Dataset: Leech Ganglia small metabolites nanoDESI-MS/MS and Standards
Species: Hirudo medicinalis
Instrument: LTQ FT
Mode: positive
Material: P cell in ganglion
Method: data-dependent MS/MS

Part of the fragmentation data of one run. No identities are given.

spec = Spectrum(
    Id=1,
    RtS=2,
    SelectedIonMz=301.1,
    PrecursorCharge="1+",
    mz=np.array([170.9, 211.0, 211.9, 213.1, 225.1, 226.1, 232.0, 232.8, 240.1, 245.0, 246.1, 253.9, 255.1, 259.0, 271.0, 271.9, 272.8, 276.8, 281.9, 282.9, 284.0, 300.8]),
    i=np.array([618, 1249, 1639, 421, 346, 717, 1831, 3943, 480, 8350, 608, 457, 1464, 746, 509, 3464, 1885, 1804, 1389, 10000, 1421, 1882])
)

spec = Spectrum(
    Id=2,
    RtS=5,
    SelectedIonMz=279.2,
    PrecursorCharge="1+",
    mz=np.array([148.9, 204.7, 260.9]),
    i=np.array([1154, 10000, 1039])
)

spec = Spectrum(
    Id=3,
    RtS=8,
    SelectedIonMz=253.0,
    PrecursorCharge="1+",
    mz=np.array([175.1, 176.1, 179.0, 180.0, 184.9, 192.1, 193.1, 196.1, 197.0, 197.9, 206.1, 207.0, 208.1, 209.0, 210.2, 211.0, 211.9, 217.1, 224.0, 225.0, 226.9, 228.9, 229.8, 234.0, 234.9, 236.1, 243.0, 252.9]),
    i=np.array([1110, 316, 321, 667, 771, 341, 854, 363, 1002, 667, 340, 1169, 448, 567, 452, 2620, 437, 347, 1050, 1500, 360, 855, 301, 4402, 10000, 531, 710, 334])
)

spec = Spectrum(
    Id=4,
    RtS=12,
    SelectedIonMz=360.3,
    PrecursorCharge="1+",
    mz=np.array([247.2, 268.4, 289.1, 291.0, 291.9, 292.9, 299.2, 301.1, 310.9, 313.1, 314.1, 315.1, 315.9, 317.1, 319.0, 331.0, 331.8, 333.0, 336.7, 341.0, 342.0, 343.0, 344.3, 350.6, 358.8]),
    i=np.array([445, 725, 857, 798, 481, 1149, 468, 460, 482, 1770, 875, 2830, 345, 806, 1175, 566, 732, 563, 2312, 6230, 5552, 10000, 369, 397, 1343])
)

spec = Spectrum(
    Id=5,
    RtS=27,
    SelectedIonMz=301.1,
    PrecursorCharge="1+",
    mz=np.array([171.0, 211.0, 212.1, 213.1, 225.0, 226.1, 232.0, 232.8, 239.1, 240.2, 245.0, 246.1, 254.0, 255.1, 259.0, 271.1, 272.0, 273.0, 276.8, 282.1, 282.9, 284.0, 300.8]),
    i=np.array([921, 1605, 2235, 367, 379, 923, 886, 2556, 309, 665, 10000, 557, 543, 1682, 776, 911, 4192, 1704, 1556, 2471, 8945, 1294, 1841])
)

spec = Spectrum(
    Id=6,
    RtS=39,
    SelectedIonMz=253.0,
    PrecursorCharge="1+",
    mz=np.array([129.1, 175.1, 179.1, 180.0, 185.0, 193.0, 197.1, 206.9, 209.0, 210.1, 211.0, 224.0, 225.0, 228.9, 229.9, 234.0, 234.9, 236.0, 243.0, 253.0]),
    i=np.array([486, 545, 874, 305, 397, 428, 650, 847, 377, 5195, 2013, 458, 925, 420, 327, 2144, 10000, 640, 342, 467])
)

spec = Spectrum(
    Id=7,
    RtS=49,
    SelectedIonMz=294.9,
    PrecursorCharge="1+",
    mz=np.array([223.0, 225.9, 226.8, 247.9, 267.0, 276.0, 277.0, 278.1]),
    i=np.array([437, 4436, 10000, 332, 343, 407, 2313, 330])
)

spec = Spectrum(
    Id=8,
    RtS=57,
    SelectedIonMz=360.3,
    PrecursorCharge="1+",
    mz=np.array([191.1, 212.1, 219.1, 232.9, 235.0, 249.2, 268.3, 275.2, 292.0, 293.0, 299.2, 301.1, 302.0, 303.0, 313.2, 314.1, 315.1, 316.1, 317.1, 323.2, 323.9, 331.0, 341.1, 342.1, 343.0, 344.3, 348.0, 350.8]),
    i=np.array([2272, 1814, 1005, 2432, 1947, 1669, 2419, 3584, 1560, 1229, 1807, 4722, 1633, 1333, 4180, 2502, 2314, 1005, 1056, 1324, 959, 1289, 10000, 6914, 7339, 1320, 2288, 1411])
)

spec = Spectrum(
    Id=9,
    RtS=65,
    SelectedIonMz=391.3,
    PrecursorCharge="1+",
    mz=np.array([148.9, 167.0, 200.0, 236.2, 250.2, 260.8, 264.1, 264.9, 273.9, 275.0, 276.0, 279.0, 295.1, 322.9, 324.0, 331.0, 332.0, 333.0, 334.1, 344.0, 345.0, 346.1, 354.0, 355.0, 360.3, 372.1, 373.1, 374.0]),
    i=np.array([4282, 724, 975, 1624, 1322, 953, 1627, 1283, 1385, 775, 800, 1595, 2126, 1466, 725, 831, 2079, 1143, 859, 904, 1940, 1194, 881, 788, 867, 5962, 4937, 10000])
)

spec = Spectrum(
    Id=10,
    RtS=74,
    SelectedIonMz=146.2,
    mz=np.array([57.9, 59.9, 71.9, 74.9, 86.9, 111.9, 129.0]),
    i=np.array([881, 332, 4341, 2302, 1023, 550, 10000])
)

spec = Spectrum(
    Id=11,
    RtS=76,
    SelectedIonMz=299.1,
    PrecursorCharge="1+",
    mz=np.array([161.9, 211.0, 211.9, 225.0, 229.9, 239.0, 239.9, 253.0, 271.0, 272.0, 276.9, 280.1, 281.0, 282.0]),
    i=np.array([525, 7109, 562, 2369, 308, 483, 347, 438, 10000, 1035, 493, 676, 901, 327])
)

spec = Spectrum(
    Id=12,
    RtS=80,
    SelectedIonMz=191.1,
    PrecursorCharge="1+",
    mz=np.array([100.9, 114.8, 122.8, 131.0, 132.8, 135.0, 144.0, 145.0, 148.9, 149.8, 172.9, 173.9, 175.0]),
    i=np.array([1287, 606, 778, 1118, 1245, 324, 493, 493, 364, 2108, 10000, 4050, 677])
)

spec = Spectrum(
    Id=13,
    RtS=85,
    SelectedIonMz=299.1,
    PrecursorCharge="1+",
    mz=np.array([162.0, 210.9, 212.0, 225.0, 239.0, 240.0, 240.9, 253.1, 271.0, 272.0, 277.0, 280.1, 281.0, 282.0]),
    i=np.array([333, 7334, 635, 2322, 456, 304, 317, 468, 10000, 1080, 604, 932, 941, 504])
)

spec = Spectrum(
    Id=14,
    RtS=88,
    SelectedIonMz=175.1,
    mz=np.array([59.9, 115.9, 128.9, 130.0, 157.0, 158.0]),
    i=np.array([3918, 3081, 345, 2098, 10000, 6191])
)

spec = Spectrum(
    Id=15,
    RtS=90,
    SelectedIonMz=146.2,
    mz=np.array([57.9, 59.9, 71.9, 74.9, 86.8, 112.0, 129.0, 129.9]),
    i=np.array([692, 384, 4805, 2316, 1168, 559, 10000, 374])
)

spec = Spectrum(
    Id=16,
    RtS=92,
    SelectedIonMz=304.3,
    mz=np.array([135.0, 142.9, 143.9, 149.9, 161.0, 175.9, 176.9, 178.0, 190.9, 212.3, 234.9, 236.0, 242.0, 244.9, 245.9, 246.9, 257.0, 258.0, 258.9, 260.1, 261.0, 267.0, 267.9, 269.0, 275.0, 285.0, 286.0, 286.9]),
    i=np.array([865, 922, 3604, 1130, 2267, 3186, 9209, 1149, 1764, 1471, 1862, 3887, 961, 2910, 2566, 1630, 1520, 1030, 1494, 787, 793, 2109, 1829, 844, 1327, 5923, 7256, 10000])
)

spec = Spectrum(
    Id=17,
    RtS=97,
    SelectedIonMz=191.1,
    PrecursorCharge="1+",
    mz=np.array([100.9, 114.8, 122.9, 130.9, 132.8, 148.8, 149.8, 172.9, 173.9, 175.0]),
    i=np.array([860, 404, 578, 769, 1442, 313, 1732, 10000, 4316, 794])
)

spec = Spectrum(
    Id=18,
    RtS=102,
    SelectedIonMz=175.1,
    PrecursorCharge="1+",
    mz=np.array([59.9, 115.9, 128.9, 130.0, 157.0, 158.0]),
    i=np.array([3777, 3008, 511, 1971, 10000, 5811])
)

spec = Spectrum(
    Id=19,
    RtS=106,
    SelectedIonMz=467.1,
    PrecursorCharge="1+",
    mz=np.array([232.9, 234.9, 247.2, 275.2, 337.2, 337.9, 348.0, 349.0, 349.9, 351.0, 352.1, 398.0, 398.9, 406.2, 407.0, 408.0, 409.0, 410.0, 420.1, 421.1, 422.2, 423.2, 427.9, 430.0, 430.9, 448.1, 449.1, 450.2]),
    i=np.array([1475, 1166, 1105, 1569, 1154, 934, 1957, 2698, 3228, 4668, 1121, 2949, 3994, 1142, 1819, 1755, 2849, 1097, 3247, 2428, 1414, 1680, 1015, 1338, 2952, 7490, 10000, 1447])
)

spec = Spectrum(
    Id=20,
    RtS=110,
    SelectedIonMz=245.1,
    mz=np.array([80.9, 112.0, 119.8, 129.0, 169.0, 171.0, 175.9, 176.9, 185.0, 186.9, 199.0, 200.0, 201.0, 207.9, 208.9, 226.1, 227.0, 228.1, 244.9]),
    i=np.array([327, 1172, 1154, 828, 586, 1237, 3694, 4856, 312, 515, 356, 3459, 629, 624, 433, 10000, 5205, 681, 409])
)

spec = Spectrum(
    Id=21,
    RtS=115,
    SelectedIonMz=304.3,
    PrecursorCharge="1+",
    mz=np.array([135.0, 142.9, 144.0, 150.0, 160.9, 176.0, 176.9, 191.1, 212.2, 234.9, 235.8, 242.0, 244.9, 246.0, 247.0, 257.0, 258.0, 259.0, 261.0, 267.0, 268.0, 268.8, 275.0, 276.2, 277.0, 285.0, 286.0, 286.9]),
    i=np.array([716, 1082, 2764, 1160, 1832, 1909, 8169, 753, 1746, 1466, 1809, 616, 2494, 1143, 1353, 1399, 740, 1447, 786, 1427, 1212, 1138, 1148, 600, 599, 5518, 7246, 10000])
)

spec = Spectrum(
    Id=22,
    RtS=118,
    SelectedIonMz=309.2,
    mz=np.array([110.9, 134.9, 136.0, 176.9, 178.9, 180.0, 188.0, 190.9, 191.9, 192.9, 219.1, 221.0, 233.0, 240.9, 249.0, 250.0, 250.9, 251.9, 262.0, 263.1, 267.1, 271.0, 273.1, 290.1, 291.0, 292.0, 295.0, 299.6]),
    i=np.array([912, 469, 389, 413, 10000, 798, 983, 4392, 1425, 1591, 324, 4309, 416, 1348, 685, 1172, 1455, 861, 433, 1024, 676, 327, 905, 1081, 4189, 764, 684, 907])
)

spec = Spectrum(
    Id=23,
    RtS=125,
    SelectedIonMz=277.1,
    mz=np.array([96.9, 149.9, 150.9, 161.0, 202.9, 207.9, 208.8, 215.9, 216.8, 218.0, 218.9, 230.0, 230.8, 231.9, 233.0, 235.0, 240.8, 246.0, 247.9, 249.0, 250.0, 257.9, 258.9, 260.1, 276.9]),
    i=np.array([446, 3823, 513, 315, 10000, 529, 8696, 657, 2097, 367, 6597, 983, 2444, 674, 351, 845, 2605, 302, 1926, 461, 308, 2656, 4414, 460, 385])
)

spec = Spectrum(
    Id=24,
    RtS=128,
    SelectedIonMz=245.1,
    mz=np.array([111.9, 119.9, 129.0, 169.1, 170.9, 175.9, 176.9, 185.1, 187.0, 199.0, 200.0, 201.0, 208.0, 209.0, 226.0, 227.0, 228.0, 244.8]),
    i=np.array([758, 992, 1169, 362, 1606, 3826, 4810, 302, 605, 318, 2798, 532, 503, 341, 10000, 4800, 621, 323])
)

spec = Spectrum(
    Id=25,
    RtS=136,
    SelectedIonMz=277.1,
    mz=np.array([149.9, 151.0, 164.9, 191.0, 202.9, 208.0, 208.8, 216.0, 217.0, 218.0, 219.0, 220.1, 230.0, 230.8, 232.0, 233.0, 235.1, 240.1, 240.9, 246.1, 247.9, 249.0, 250.1, 258.0, 258.9, 260.0, 267.1, 277.0]),
    i=np.array([4458, 406, 339, 339, 6323, 552, 4045, 924, 2192, 522, 10000, 326, 1472, 1708, 1472, 457, 1013, 321, 2205, 491, 3799, 726, 565, 5527, 4465, 587, 473, 661])
)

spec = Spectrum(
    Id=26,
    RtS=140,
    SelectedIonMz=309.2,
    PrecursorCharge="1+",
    mz=np.array([111.0, 136.0, 161.9, 178.9, 180.0, 188.0, 190.9, 192.0, 193.0, 221.0, 233.0, 240.9, 249.0, 250.0, 250.9, 252.0, 262.0, 263.0, 267.0, 273.0, 290.1, 291.1, 292.1, 295.0, 299.6]),
    i=np.array([519, 321, 353, 10000, 534, 793, 2350, 915, 759, 2827, 392, 772, 487, 850, 655, 589, 402, 710, 660, 623, 1340, 2827, 554, 591, 762])
)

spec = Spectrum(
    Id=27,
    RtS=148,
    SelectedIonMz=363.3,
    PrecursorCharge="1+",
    mz=np.array([176.9, 210.0, 226.0, 226.9, 244.9, 247.0, 251.1, 264.3, 266.3, 294.0, 295.0, 303.0, 304.0, 305.0, 306.0, 316.0, 317.0, 318.1, 318.9, 320.0, 326.0, 326.9, 334.3, 344.1, 345.0, 346.1, 353.9, 362.9]),
    i=np.array([542, 486, 2622, 1617, 982, 1003, 618, 476, 2961, 629, 1000, 1053, 1959, 3467, 989, 1143, 2465, 740, 1149, 591, 908, 3289, 846, 4629, 10000, 3010, 905, 960])
)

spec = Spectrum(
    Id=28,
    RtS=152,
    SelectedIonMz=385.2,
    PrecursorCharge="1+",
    mz=np.array([150.0, 171.0, 210.0, 249.0, 256.8, 258.8, 265.9, 266.8, 267.9, 268.9, 273.0, 287.0, 288.1, 316.0, 316.9, 324.3, 326.0, 327.0, 328.0, 338.0, 339.1, 340.1, 341.0, 357.0, 366.0, 367.1, 368.0, 368.5]),
    i=np.array([792, 539, 1698, 462, 1299, 2480, 496, 1093, 1095, 1022, 1761, 10000, 932, 845, 1295, 1465, 1527, 2068, 414, 854, 598, 919, 889, 675, 2568, 4836, 844, 522])
)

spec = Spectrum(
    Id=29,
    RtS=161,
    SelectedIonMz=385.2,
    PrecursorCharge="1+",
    mz=np.array([150.0, 171.0, 210.0, 256.8, 258.8, 266.9, 268.0, 269.0, 273.1, 287.0, 288.1, 315.9, 317.0, 324.3, 325.1, 326.0, 327.0, 328.0, 338.2, 339.0, 340.1, 341.0, 348.0, 349.0, 357.0, 366.1, 367.1, 368.2]),
    i=np.array([508, 535, 703, 1335, 1989, 1157, 702, 954, 1752, 10000, 848, 804, 1371, 1519, 437, 972, 1716, 648, 635, 665, 626, 1109, 404, 863, 606, 2502, 4780, 1316])
)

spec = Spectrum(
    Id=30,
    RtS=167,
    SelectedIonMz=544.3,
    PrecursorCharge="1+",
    mz=np.array([183.9, 184.9, 426.8, 483.2, 484.2, 485.2, 486.3, 525.3, 526.3, 527.2]),
    i=np.array([10000, 450, 309, 1930, 812, 4048, 505, 2620, 7979, 479])
)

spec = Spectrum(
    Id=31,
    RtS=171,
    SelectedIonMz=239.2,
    mz=np.array([109.0, 110.9, 112.8, 119.9, 122.9, 126.0, 133.0, 151.0, 158.1, 161.0, 163.0, 179.1, 180.0, 181.0, 183.0, 192.9, 194.0, 195.1, 196.1, 197.0, 203.0, 211.0, 212.0, 216.9, 220.0, 221.0, 222.0, 234.9]),
    i=np.array([519, 2040, 790, 1472, 1272, 906, 1146, 1718, 966, 685, 8936, 673, 751, 1396, 708, 1381, 648, 683, 605, 809, 1639, 1072, 665, 850, 2983, 10000, 5884, 886])
)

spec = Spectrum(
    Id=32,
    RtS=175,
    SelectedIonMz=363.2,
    mz=np.array([149.0, 226.1, 226.9, 235.0, 245.0, 246.7, 251.2, 264.3, 265.1, 266.2, 279.0, 295.0, 302.2, 303.1, 304.1, 305.2, 316.2, 317.2, 318.2, 319.1, 326.9, 332.3, 333.3, 339.0, 344.1, 345.1, 346.2, 353.7]),
    i=np.array([3406, 1068, 3562, 906, 461, 10000, 1652, 598, 2622, 7852, 875, 1003, 420, 1096, 868, 2100, 1506, 3923, 883, 1278, 2996, 1153, 397, 637, 4531, 9189, 2478, 404])
)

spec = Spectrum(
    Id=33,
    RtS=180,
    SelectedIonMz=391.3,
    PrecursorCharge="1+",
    mz=np.array([148.9, 166.9, 236.2, 250.1, 259.9, 260.7, 264.1, 264.9, 274.9, 278.9, 281.2, 295.1, 322.9, 333.1, 345.0, 361.3, 373.1, 374.1]),
    i=np.array([10000, 1674, 433, 480, 922, 5688, 440, 417, 325, 5698, 420, 608, 460, 370, 520, 304, 1554, 1829])
)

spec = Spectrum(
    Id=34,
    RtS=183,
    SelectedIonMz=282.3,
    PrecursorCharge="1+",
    mz=np.array([134.0, 135.0, 149.1, 163.1, 164.0, 166.0, 170.1, 177.1, 184.0, 198.2, 207.0, 210.1, 211.1, 212.2, 214.0, 221.0, 235.1, 238.0, 246.1, 247.1, 263.1, 264.2, 265.1, 266.0, 267.0]),
    i=np.array([796, 354, 440, 330, 552, 369, 335, 389, 317, 332, 434, 420, 634, 418, 516, 390, 398, 307, 381, 4458, 1781, 1722, 10000, 633, 634])
)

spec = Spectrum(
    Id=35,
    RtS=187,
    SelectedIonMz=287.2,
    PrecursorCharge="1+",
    mz=np.array([150.0, 151.9, 156.9, 169.0, 169.9, 171.0, 175.0, 213.1, 214.0, 218.0, 218.9, 226.0, 227.0, 228.0, 229.0, 230.0, 240.0, 240.9, 242.0, 243.0, 251.0, 268.0, 269.0, 270.1, 286.9]),
    i=np.array([2712, 3452, 3064, 439, 7329, 381, 314, 315, 787, 423, 2059, 2871, 500, 395, 698, 511, 590, 1982, 323, 413, 427, 10000, 5132, 783, 647])
)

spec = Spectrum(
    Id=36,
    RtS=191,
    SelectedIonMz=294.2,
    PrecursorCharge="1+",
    mz=np.array([101.0, 120.0, 155.0, 175.0, 176.0, 176.9, 178.0, 207.9, 209.0, 224.8, 225.9, 232.9, 234.9, 235.9, 237.1, 247.0, 248.0, 249.0, 250.1, 256.9, 262.8, 265.0, 266.0, 267.0, 274.9, 276.0, 277.0, 284.8]),
    i=np.array([366, 331, 506, 326, 1183, 10000, 568, 593, 315, 4290, 1407, 1049, 1636, 2311, 346, 1096, 416, 672, 365, 1854, 524, 780, 665, 906, 5112, 2433, 1908, 326])
)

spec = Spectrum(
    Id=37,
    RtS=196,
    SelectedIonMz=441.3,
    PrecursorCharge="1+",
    mz=np.array([170.9, 206.9, 208.9, 247.1, 248.2, 249.2, 315.1, 316.1, 322.9, 323.9, 324.9, 325.8, 345.1, 371.8, 372.7, 381.0, 382.1, 383.0, 384.1, 386.8, 394.0, 394.9, 396.1, 404.8, 422.3, 422.9, 423.5, 424.3]),
    i=np.array([646, 840, 355, 1262, 484, 783, 10000, 1665, 525, 858, 1130, 851, 533, 580, 1732, 407, 799, 1127, 369, 418, 638, 1608, 388, 890, 2791, 2585, 1625, 756])
)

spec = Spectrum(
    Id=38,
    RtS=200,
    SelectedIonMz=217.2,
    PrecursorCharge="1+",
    mz=np.array([80.8, 90.8, 98.7, 148.8, 154.9, 158.8, 188.9, 192.9, 198.0, 198.9, 216.9]),
    i=np.array([10000, 1442, 481, 1166, 479, 715, 309, 344, 361, 1681, 304])
)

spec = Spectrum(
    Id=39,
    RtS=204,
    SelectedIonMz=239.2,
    mz=np.array([110.9, 112.8, 119.8, 122.9, 126.0, 132.9, 139.0, 151.0, 158.1, 162.9, 178.9, 179.9, 180.9, 182.0, 183.1, 193.0, 194.0, 196.1, 197.0, 203.0, 210.1, 210.9, 212.0, 216.8, 220.0, 221.0, 222.0, 234.9]),
    i=np.array([2646, 1508, 4155, 1018, 1610, 1906, 806, 3174, 1155, 5693, 1031, 2227, 2751, 992, 1242, 1721, 1744, 915, 966, 1567, 980, 1514, 1658, 2527, 4907, 10000, 5684, 1825])
)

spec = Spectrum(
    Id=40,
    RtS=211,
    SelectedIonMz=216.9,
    mz=np.array([80.8, 90.8, 98.8, 148.8, 154.9, 158.8, 174.9, 192.8, 198.0, 198.9]),
    i=np.array([10000, 1445, 402, 1082, 360, 694, 462, 447, 591, 1581])
)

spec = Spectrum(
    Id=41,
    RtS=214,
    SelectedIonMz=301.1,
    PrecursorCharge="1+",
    mz=np.array([132.9, 166.0, 170.9, 175.0, 176.0, 184.9, 189.0, 191.0, 213.1, 217.0, 232.8, 233.8, 240.0, 241.0, 242.1, 242.9, 243.9, 245.0, 246.0, 255.0, 257.0, 265.0, 273.0, 274.9, 283.0, 284.0, 285.0, 300.9]),
    i=np.array([596, 393, 1078, 359, 2349, 380, 401, 650, 445, 488, 3015, 452, 1616, 433, 387, 1281, 522, 10000, 1203, 1908, 475, 564, 1827, 401, 3738, 2268, 823, 555])
)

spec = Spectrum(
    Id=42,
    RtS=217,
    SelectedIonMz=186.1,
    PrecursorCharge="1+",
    mz=np.array([80.8, 82.0, 82.9, 97.0, 104.0, 105.0, 125.0, 127.0, 129.1, 131.0, 138.9, 140.9, 142.9, 143.8, 144.8, 149.0, 150.1, 157.0, 158.0, 158.9, 162.8, 166.9, 167.9, 169.0]),
    i=np.array([941, 737, 350, 331, 619, 570, 459, 309, 312, 447, 714, 1870, 386, 771, 2820, 1492, 343, 475, 308, 501, 646, 10000, 2961, 3350])
)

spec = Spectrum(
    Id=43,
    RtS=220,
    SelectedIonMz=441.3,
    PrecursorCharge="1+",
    mz=np.array([206.9, 247.1, 248.1, 249.1, 286.2, 313.9, 315.1, 316.1, 323.9, 324.9, 325.9, 367.1, 371.8, 372.8, 373.9, 381.0, 382.0, 383.0, 384.1, 393.9, 394.8, 396.0, 397.2, 404.0, 404.9, 422.0, 423.1, 424.1]),
    i=np.array([764, 4243, 2114, 3293, 684, 521, 10000, 1616, 1210, 978, 967, 905, 1337, 2172, 1289, 558, 1108, 1228, 646, 538, 2323, 865, 456, 643, 817, 2487, 5054, 1316])
)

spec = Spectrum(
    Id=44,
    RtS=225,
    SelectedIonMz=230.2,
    mz=np.array([116.0, 141.9, 150.9, 171.1, 176.0, 186.0, 194.0, 211.0, 212.1, 213.1]),
    i=np.array([459, 739, 316, 322, 349, 3848, 1001, 1262, 2324, 10000])
)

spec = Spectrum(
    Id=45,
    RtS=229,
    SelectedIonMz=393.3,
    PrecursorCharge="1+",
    mz=np.array([133.9, 148.9, 149.9, 167.0, 168.0, 220.1, 236.2, 250.2, 260.9, 261.9, 264.2, 278.0, 279.0, 280.0, 281.1, 282.2, 294.3, 303.3, 322.2, 323.3, 333.3, 347.2, 348.3, 356.0, 356.9, 374.1, 375.1, 376.2]),
    i=np.array([8154, 9854, 4470, 1267, 1045, 1171, 1340, 2164, 4868, 4514, 1115, 1537, 3037, 5142, 3518, 1517, 1575, 1632, 3870, 7051, 1036, 1426, 2891, 1107, 2155, 10000, 6597, 2917])
)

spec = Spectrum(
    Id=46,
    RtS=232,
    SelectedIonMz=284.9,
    mz=np.array([88.0, 102.0, 116.0, 155.0, 172.1, 186.1, 198.8, 213.1, 214.2, 222.9, 225.9, 227.0, 228.2, 229.1, 238.0, 239.1, 240.1, 243.0, 247.1, 248.1, 249.1, 256.0, 260.9, 266.0, 267.0, 268.0, 278.9, 284.9]),
    i=np.array([842, 1060, 496, 634, 469, 538, 1710, 1852, 474, 716, 3201, 450, 788, 2668, 840, 684, 1724, 2178, 443, 613, 1793, 862, 5244, 7725, 10000, 1168, 491, 1604])
)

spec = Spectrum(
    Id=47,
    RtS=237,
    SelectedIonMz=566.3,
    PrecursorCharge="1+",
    mz=np.array([311.1, 421.3, 435.3, 505.3, 506.2, 507.2, 508.3, 518.9, 519.8, 520.8, 546.8, 547.7, 548.7]),
    i=np.array([565, 514, 562, 456, 1935, 10000, 1454, 460, 481, 364, 1204, 2133, 1941])
)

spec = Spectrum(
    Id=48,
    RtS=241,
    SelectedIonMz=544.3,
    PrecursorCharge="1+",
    mz=np.array([184.0, 266.2, 359.2, 425.4, 483.3, 484.3, 485.3, 486.3, 497.0, 497.9, 498.9, 508.7, 516.2, 524.8, 525.3, 526.2, 527.0]),
    i=np.array([4163, 388, 321, 375, 1180, 443, 2961, 771, 553, 1179, 2037, 373, 302, 1694, 2573, 10000, 5312])
)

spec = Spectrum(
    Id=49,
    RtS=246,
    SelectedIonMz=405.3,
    mz=np.array([149.0, 260.7, 264.2, 274.6, 278.2, 279.1, 280.2, 293.1, 335.3, 336.3, 337.0, 345.2, 347.2, 358.4, 359.0, 359.9, 361.2, 364.0, 369.1, 374.4, 375.8, 376.8, 377.8, 381.0, 382.0, 386.2, 387.0, 388.2]),
    i=np.array([756, 1644, 429, 1371, 381, 545, 404, 614, 931, 349, 482, 376, 471, 2211, 2065, 698, 416, 721, 468, 818, 994, 3423, 506, 1254, 709, 2351, 10000, 2930])
)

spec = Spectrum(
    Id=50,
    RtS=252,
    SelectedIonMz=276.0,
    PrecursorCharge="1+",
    mz=np.array([106.9, 206.9, 213.2, 217.0, 219.1, 229.1, 231.1, 232.0, 233.9, 234.9, 247.0, 251.9, 252.9, 256.9, 257.9, 258.9, 275.9]),
    i=np.array([1884, 657, 427, 1375, 403, 816, 450, 316, 407, 513, 901, 1053, 332, 10000, 1595, 1659, 340])
)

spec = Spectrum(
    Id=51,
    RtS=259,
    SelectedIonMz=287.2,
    mz=np.array([174.9, 187.0, 214.1, 217.1, 219.0, 222.9, 225.0, 227.1, 229.1, 230.2, 240.1, 240.9, 242.0, 243.0, 245.0, 245.9, 259.1, 260.9, 263.0, 263.8, 268.1, 268.9, 270.1, 276.9, 286.9]),
    i=np.array([1172, 420, 333, 412, 366, 479, 986, 309, 419, 317, 547, 9912, 671, 671, 344, 442, 468, 506, 610, 594, 8594, 10000, 1316, 829, 2233])
)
